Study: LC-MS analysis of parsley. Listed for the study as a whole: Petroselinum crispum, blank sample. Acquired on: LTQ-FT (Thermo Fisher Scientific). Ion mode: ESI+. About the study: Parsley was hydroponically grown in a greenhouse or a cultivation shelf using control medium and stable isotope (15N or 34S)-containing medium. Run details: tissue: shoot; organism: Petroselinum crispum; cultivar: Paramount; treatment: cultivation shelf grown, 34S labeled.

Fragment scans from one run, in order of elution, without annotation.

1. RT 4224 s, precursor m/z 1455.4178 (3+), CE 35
m/z,Height
909.709,0.93
919.019,0.73
1051.320,0.67
1095.683,0.52
1405.642,1.00
1410.702,0.60
1438.388,0.73
1551.923,0.94
1570.987,0.69
1580.010,0.72
1602.776,0.60
1639.161,0.78
1692.681,0.52
1916.001,0.68

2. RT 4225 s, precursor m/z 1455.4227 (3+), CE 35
m/z,Height
963.793,0.11
1247.871,0.15
1279.743,0.15
1379.592,0.17
1382.490,0.10
1384.480,0.14
1392.693,1.00
1393.575,0.15
1561.180,0.12
1580.745,0.19
1648.352,0.12
1657.358,0.26
1806.996,0.10
1919.758,0.14

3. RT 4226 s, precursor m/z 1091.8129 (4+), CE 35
m/z,Height
898.237,0.18
928.166,0.18
929.426,0.10
1063.472,0.24
1067.661,1.00
1074.275,0.18

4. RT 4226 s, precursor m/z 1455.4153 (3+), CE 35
m/z,Height
1045.904,0.13
1138.077,0.10
1279.514,0.24
1280.200,0.16
1374.145,0.17
1384.079,0.34
1392.733,1.00
1393.401,0.42
1395.959,0.10
1411.584,0.25
1580.716,0.63
1581.778,0.12
1657.675,0.11
1806.850,0.17

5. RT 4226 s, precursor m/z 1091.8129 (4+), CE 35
m/z,Height
1022.558,0.12
1059.412,1.00
1072.626,0.05
1105.883,0.16
1143.604,0.28
1192.619,0.20
1221.615,0.22
1223.471,0.05
1280.362,0.07
1314.048,0.27
1363.115,0.53
1393.051,0.14
1393.794,0.15
1412.081,0.25

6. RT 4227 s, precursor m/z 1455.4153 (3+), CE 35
m/z,Height
898.174,0.46
1215.945,0.19
1356.843,0.34
1382.444,0.26
1392.816,0.20
1443.401,1.00
1562.413,0.50
1607.791,0.17
1609.120,0.22
1943.919,0.42

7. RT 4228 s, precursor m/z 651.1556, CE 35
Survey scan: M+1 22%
m/z,Height
271.124,1.00
329.196,0.03
341.287,0.03
375.205,0.14
403.291,0.02
418.350,0.02
433.177,0.06
475.105,0.04
501.249,0.02
519.154,0.68
521.313,0.26
522.356,0.03
565.250,0.07
632.775,0.04

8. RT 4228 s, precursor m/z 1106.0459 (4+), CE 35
m/z,Height
1065.922,0.16
1072.328,0.17
1072.960,0.25
1087.083,0.18
1088.224,0.18
1092.280,0.18
1324.598,0.43
1330.246,0.67
1330.908,0.49
1353.602,0.17
1368.302,0.17
1392.054,0.48
1396.822,0.16
1397.695,1.00

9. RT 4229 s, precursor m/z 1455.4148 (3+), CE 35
m/z,Height
502.211,0.49
1132.498,0.50
1223.457,0.38
1246.072,0.57
1392.816,0.46
1400.875,0.60
1432.302,0.46
1522.120,0.34
1602.496,0.46
1648.437,0.69
1653.609,0.69
1841.081,0.34
1856.040,0.38
1870.081,1.00

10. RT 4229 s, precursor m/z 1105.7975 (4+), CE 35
m/z,Height
998.402,0.14
1065.911,0.14
1072.725,0.20
1088.153,0.18
1090.155,0.15
1092.568,0.20
1286.681,0.13
1324.630,0.57
1330.330,1.00
1353.498,0.19
1368.353,0.22
1391.659,0.56
1396.816,0.17
1397.579,0.84

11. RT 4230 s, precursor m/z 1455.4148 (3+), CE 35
m/z,Height
855.417,0.15
1138.237,0.32
1138.932,0.20
1223.159,0.30
1223.795,0.17
1279.763,0.56
1336.504,0.60
1392.658,1.00
1393.267,0.69
1516.269,0.16
1580.632,0.61
1581.703,0.23
1693.980,0.16
1714.780,0.17

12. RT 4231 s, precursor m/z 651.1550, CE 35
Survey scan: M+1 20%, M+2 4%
m/z,Height
271.082,1.00
375.200,0.08
403.268,0.02
433.133,0.05
475.193,0.03
519.144,0.68
521.221,0.12
522.296,0.02
565.074,0.06
633.000,0.04

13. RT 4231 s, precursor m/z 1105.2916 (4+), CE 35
m/z,Height
1068.157,0.24
1072.340,0.21
1072.991,0.22
1088.156,0.26
1324.508,0.49
1325.265,0.20
1330.103,0.55
1330.786,0.68
1353.554,0.26
1362.681,0.22
1368.492,0.31
1391.708,0.65
1397.273,1.00
1397.936,0.38

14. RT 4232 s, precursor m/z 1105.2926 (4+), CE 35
m/z,Height
998.190,0.14
1065.834,0.19
1072.873,0.40
1088.324,0.18
1092.676,0.28
1286.719,0.17
1325.068,0.40
1330.631,1.00
1353.770,0.15
1368.452,0.14
1391.527,0.34
1392.192,0.36
1397.243,0.58
1397.922,0.73

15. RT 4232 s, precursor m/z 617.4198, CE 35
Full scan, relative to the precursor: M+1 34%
m/z,Height
207.090,0.04
221.137,0.13
223.132,0.03
225.103,0.04
233.066,0.04
299.268,0.04
364.345,0.05
459.281,0.04
507.442,0.04
511.523,0.03
525.475,1.00
543.462,0.04
581.441,0.10
599.589,0.43

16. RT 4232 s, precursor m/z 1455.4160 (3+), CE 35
m/z,Height
963.769,0.05
1045.027,0.06
1138.259,0.09
1223.747,0.05
1279.855,0.29
1336.405,0.26
1384.167,0.09
1393.042,1.00
1580.645,0.33
1581.604,0.14
1657.735,0.06
1693.619,0.11
1806.811,0.07
1807.734,0.06

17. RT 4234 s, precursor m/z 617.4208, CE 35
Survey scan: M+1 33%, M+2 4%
m/z,Height
206.965,0.03
221.211,0.08
251.134,0.02
364.418,0.03
413.336,0.03
511.602,0.05
525.478,1.00
559.531,0.03
581.458,0.08
599.405,0.40

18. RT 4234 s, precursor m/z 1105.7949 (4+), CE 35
m/z,Height
1035.766,0.12
1072.598,0.27
1086.995,0.11
1090.019,0.19
1092.533,0.24
1324.644,0.55
1330.463,0.96
1353.348,0.26
1362.693,0.16
1368.106,0.11
1368.798,0.20
1391.731,0.48
1396.877,0.18
1397.569,1.00

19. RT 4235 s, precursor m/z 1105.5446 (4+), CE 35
m/z,Height
997.979,0.25
1072.845,0.28
1086.708,0.19
1087.955,0.24
1092.692,0.25
1324.310,0.52
1330.387,0.80
1353.410,0.19
1362.445,0.22
1368.449,0.26
1390.833,0.18
1391.693,0.67
1396.937,0.61
1397.552,1.00

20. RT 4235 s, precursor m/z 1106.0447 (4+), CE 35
m/z,Height
1065.827,0.16
1073.021,0.21
1088.267,0.18
1089.952,0.23
1092.666,0.23
1286.290,0.15
1324.858,0.51
1330.254,0.57
1330.923,0.50
1353.455,0.19
1368.467,0.19
1391.670,0.45
1397.065,0.22
1397.806,1.00

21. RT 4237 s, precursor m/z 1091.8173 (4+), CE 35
m/z,Height
1011.140,0.08
1022.008,0.30
1058.816,1.00
1059.641,0.09
1105.402,0.14
1142.959,0.45
1192.000,0.30
1220.913,0.39
1313.401,0.33
1336.217,0.07
1362.581,0.50
1392.844,0.64
1411.430,0.31
1572.558,0.09

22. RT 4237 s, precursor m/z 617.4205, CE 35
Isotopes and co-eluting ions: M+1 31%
m/z,Height
209.181,0.04
221.123,0.11
223.168,0.02
225.078,0.04
273.258,0.02
299.260,0.05
364.429,0.07
391.224,0.03
409.350,0.02
511.727,0.04
525.464,1.00
563.520,0.03
581.504,0.11
599.436,0.53

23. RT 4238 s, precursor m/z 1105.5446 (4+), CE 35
m/z,Height
1028.901,0.18
1061.234,0.12
1063.821,0.11
1072.958,0.14
1086.915,0.14
1089.767,0.21
1092.290,0.12
1324.626,0.28
1330.239,0.77
1368.302,0.25
1385.690,0.18
1391.189,0.36
1391.875,0.24
1397.265,1.00

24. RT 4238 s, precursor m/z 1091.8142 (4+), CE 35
m/z,Height
1022.805,0.14
1059.548,1.00
1060.489,0.09
1106.176,0.20
1143.648,0.42
1192.872,0.24
1221.836,0.12
1260.010,0.11
1314.404,0.26
1357.375,0.12
1363.264,0.79
1394.257,0.18
1412.426,0.24
1715.029,0.08

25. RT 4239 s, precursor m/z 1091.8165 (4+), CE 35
m/z,Height
1022.110,0.23
1058.777,1.00
1059.464,0.16
1072.341,0.11
1142.800,0.31
1192.159,0.15
1221.101,0.39
1279.616,0.13
1313.629,0.23
1336.289,0.11
1362.340,0.38
1392.784,0.39
1411.430,0.26
1714.010,0.13

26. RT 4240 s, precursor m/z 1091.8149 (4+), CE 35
m/z,Height
1022.237,0.40
1058.986,1.00
1072.520,0.09
1105.525,0.18
1143.241,0.58
1192.264,0.36
1221.175,0.34
1313.707,0.34
1356.697,0.10
1362.649,0.86
1393.057,0.38
1405.911,0.08
1411.766,0.31
1608.284,0.12

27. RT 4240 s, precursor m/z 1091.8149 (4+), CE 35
m/z,Height
512.067,0.16
519.519,0.18
775.348,0.20
807.269,0.27
877.223,0.31
907.506,0.16
928.341,0.16
966.229,0.38
1001.481,0.24
1046.941,0.34
1058.645,1.00
1192.015,0.38
1303.932,0.23
1392.926,0.70

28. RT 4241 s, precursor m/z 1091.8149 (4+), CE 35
m/z,Height
1022.218,0.28
1058.990,1.00
1059.624,0.11
1105.230,0.12
1105.833,0.11
1143.235,0.39
1192.409,0.30
1221.258,0.29
1280.140,0.20
1313.821,0.51
1362.712,0.68
1393.110,0.40
1411.816,0.32
1657.843,0.06

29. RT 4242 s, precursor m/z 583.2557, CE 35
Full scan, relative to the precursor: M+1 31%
m/z,Height
280.164,0.09
304.164,0.19
366.323,0.07
374.212,0.06
402.252,1.00
403.267,0.15
510.360,0.08
511.346,0.07
521.346,0.08
539.390,0.09
555.465,0.17
565.387,0.27
566.406,0.08
568.356,0.10

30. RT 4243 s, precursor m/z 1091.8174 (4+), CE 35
m/z,Height
917.485,0.15
1022.099,0.51
1036.675,0.13
1054.734,0.15
1058.958,0.64
1143.060,0.54
1220.998,0.54
1266.071,0.14
1284.383,0.13
1313.455,0.26
1347.111,0.17
1362.407,1.00
1392.781,0.41
1411.480,0.39

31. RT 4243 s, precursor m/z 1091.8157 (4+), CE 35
m/z,Height
1022.306,0.20
1059.042,1.00
1072.466,0.09
1105.578,0.10
1143.087,0.20
1192.127,0.26
1221.212,0.31
1313.778,0.21
1318.229,0.08
1362.604,0.70
1392.839,0.32
1411.724,0.28
1658.091,0.10
1714.257,0.07

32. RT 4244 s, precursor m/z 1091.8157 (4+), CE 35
m/z,Height
863.025,0.25
1022.309,0.30
1052.209,0.47
1058.742,1.00
1059.707,0.14
1072.911,0.16
1130.461,0.21
1208.775,0.23
1266.230,0.17
1278.165,0.18
1318.186,0.21
1319.836,0.16
1362.218,0.29
1392.501,0.15

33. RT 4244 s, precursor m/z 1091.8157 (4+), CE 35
m/z,Height
1022.096,0.27
1022.710,0.10
1059.094,1.00
1072.556,0.11
1105.523,0.17
1143.113,0.22
1192.265,0.17
1221.196,0.16
1279.899,0.10
1313.729,0.29
1356.917,0.10
1362.699,0.57
1393.306,0.26
1411.810,0.17

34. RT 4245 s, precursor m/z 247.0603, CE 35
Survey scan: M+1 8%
m/z,Height
217.056,0.03
231.382,0.04
232.020,1.00

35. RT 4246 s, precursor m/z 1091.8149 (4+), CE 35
m/z,Height
1022.262,0.30
1059.072,1.00
1072.813,0.12
1105.270,0.19
1143.107,0.27
1192.286,0.38
1221.228,0.34
1253.115,0.12
1313.654,0.32
1356.813,0.09
1362.608,0.60
1392.675,0.25
1393.338,0.13
1411.700,0.16

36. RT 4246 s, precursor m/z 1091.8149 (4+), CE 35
m/z,Height
563.268,0.59
767.679,0.66
799.409,0.55
917.587,0.58
924.561,0.98
1033.387,0.75
1071.762,0.42
1128.734,0.70
1174.027,0.56
1249.667,0.59
1266.707,0.77
1267.967,1.00
1446.727,0.98
1497.690,0.56

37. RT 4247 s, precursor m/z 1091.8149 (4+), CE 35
m/z,Height
1022.281,0.10
1059.152,1.00
1060.624,0.10
1072.490,0.07
1105.511,0.18
1143.049,0.19
1143.710,0.13
1192.179,0.18
1221.431,0.33
1313.800,0.25
1362.757,0.63
1392.808,0.20
1393.442,0.23
1411.917,0.21

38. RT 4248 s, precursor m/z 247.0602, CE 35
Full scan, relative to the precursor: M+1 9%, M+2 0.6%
m/z,Height
217.060,0.03
231.984,1.00

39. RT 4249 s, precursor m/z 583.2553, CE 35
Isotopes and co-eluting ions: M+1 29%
m/z,Height
280.226,0.08
304.141,0.18
402.232,1.00
403.271,0.35
404.386,0.09
510.282,0.07
511.350,0.09
521.346,0.07
539.388,0.11
555.389,0.16
556.399,0.07
565.405,0.25
566.394,0.15
568.265,0.10

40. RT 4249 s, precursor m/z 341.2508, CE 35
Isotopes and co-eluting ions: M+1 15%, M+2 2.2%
m/z,Height
121.047,0.03
135.042,0.04
147.013,0.02
217.131,0.03
231.156,0.02
247.180,0.05
305.322,0.03
323.262,1.00

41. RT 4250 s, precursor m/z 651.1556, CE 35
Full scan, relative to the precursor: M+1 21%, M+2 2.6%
m/z,Height
271.067,1.00
272.141,0.29
313.244,0.02
475.199,0.04
476.123,0.02
501.336,0.02
519.133,0.65
520.228,0.35
565.106,0.07
566.235,0.02
633.327,0.03

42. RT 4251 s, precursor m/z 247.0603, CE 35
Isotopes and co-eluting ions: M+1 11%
m/z,Height
217.115,0.03
232.056,1.00
233.022,0.22

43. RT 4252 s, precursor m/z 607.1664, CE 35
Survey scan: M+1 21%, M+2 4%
m/z,Height
271.143,1.00
403.306,0.02
457.169,0.02
475.136,0.66
588.756,0.04
589.630,0.03
597.914,0.03

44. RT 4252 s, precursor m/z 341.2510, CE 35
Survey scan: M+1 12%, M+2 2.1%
m/z,Height
120.973,0.04
135.108,0.04
247.203,0.04
305.184,0.03
323.341,1.00

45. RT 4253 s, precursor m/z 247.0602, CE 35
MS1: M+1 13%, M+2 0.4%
m/z,Height
217.166,0.03
232.083,1.00
233.010,0.11

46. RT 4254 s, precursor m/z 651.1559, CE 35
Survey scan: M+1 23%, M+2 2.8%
m/z,Height
271.061,1.00
272.135,0.28
403.326,0.03
433.111,0.04
434.103,0.03
475.189,0.03
519.139,0.62
520.226,0.31
565.179,0.05
633.402,0.02

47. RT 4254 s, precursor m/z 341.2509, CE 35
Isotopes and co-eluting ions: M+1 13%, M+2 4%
m/z,Height
108.960,0.03
121.018,0.02
135.079,0.04
147.027,0.02
149.100,0.02
217.047,0.03
231.198,0.02
247.169,0.05
305.180,0.02
323.292,1.00

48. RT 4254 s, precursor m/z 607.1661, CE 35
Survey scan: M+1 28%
m/z,Height
271.071,1.00
403.283,0.03
475.098,0.58
588.327,0.05

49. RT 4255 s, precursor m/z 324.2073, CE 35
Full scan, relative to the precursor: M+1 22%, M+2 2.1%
m/z,Height
212.119,0.04
268.125,1.00

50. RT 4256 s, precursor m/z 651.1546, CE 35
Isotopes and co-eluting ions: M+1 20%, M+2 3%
m/z,Height
271.061,1.00
403.172,0.03
433.176,0.05
475.262,0.04
519.221,0.65
565.210,0.06
607.346,0.02

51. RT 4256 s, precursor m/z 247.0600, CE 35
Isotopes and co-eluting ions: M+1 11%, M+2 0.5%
m/z,Height
217.242,0.03
232.083,1.00
233.005,0.08

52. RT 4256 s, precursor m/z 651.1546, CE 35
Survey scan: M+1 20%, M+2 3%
m/z,Height
271.090,1.00
272.098,0.29
433.162,0.03
475.230,0.02
519.160,0.50
520.238,0.37
565.127,0.05
566.224,0.02
633.426,0.04

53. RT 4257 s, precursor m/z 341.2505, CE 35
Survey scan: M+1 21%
m/z,Height
282.325,0.08
325.192,1.00

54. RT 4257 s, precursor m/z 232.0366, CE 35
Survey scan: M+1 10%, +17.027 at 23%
m/z,Height
216.965,1.00

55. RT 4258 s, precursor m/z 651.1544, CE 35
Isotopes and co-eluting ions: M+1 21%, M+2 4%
m/z,Height
271.143,1.00
403.212,0.03
433.182,0.04
475.138,0.03
519.094,0.68
565.123,0.06

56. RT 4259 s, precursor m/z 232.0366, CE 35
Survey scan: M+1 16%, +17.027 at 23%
m/z,Height
216.977,1.00

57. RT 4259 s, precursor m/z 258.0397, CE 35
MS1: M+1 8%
m/z,Height
143.096,0.14
144.184,0.05
145.082,0.06
189.097,0.05
215.254,0.09
221.079,0.13
226.017,0.06
228.150,0.08
237.163,0.19
239.136,1.00
245.805,0.06
249.991,0.07
251.095,0.37

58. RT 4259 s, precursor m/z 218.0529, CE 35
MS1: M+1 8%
m/z,Height
161.049,0.03
173.079,0.14
189.031,0.12
201.990,1.00
203.021,0.08

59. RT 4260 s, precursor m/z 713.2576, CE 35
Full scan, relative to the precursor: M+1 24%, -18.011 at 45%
m/z,Height
321.393,0.29
341.279,0.65
397.120,0.31
404.948,0.29
516.409,0.48
519.181,1.00
520.538,0.26
553.374,0.28
637.379,0.46
655.503,0.26
672.722,0.24
676.719,0.38
694.517,0.81
695.433,0.43

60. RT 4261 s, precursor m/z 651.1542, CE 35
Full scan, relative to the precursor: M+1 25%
m/z,Height
271.103,1.00
433.128,0.06
475.217,0.03
519.151,0.64
565.179,0.07
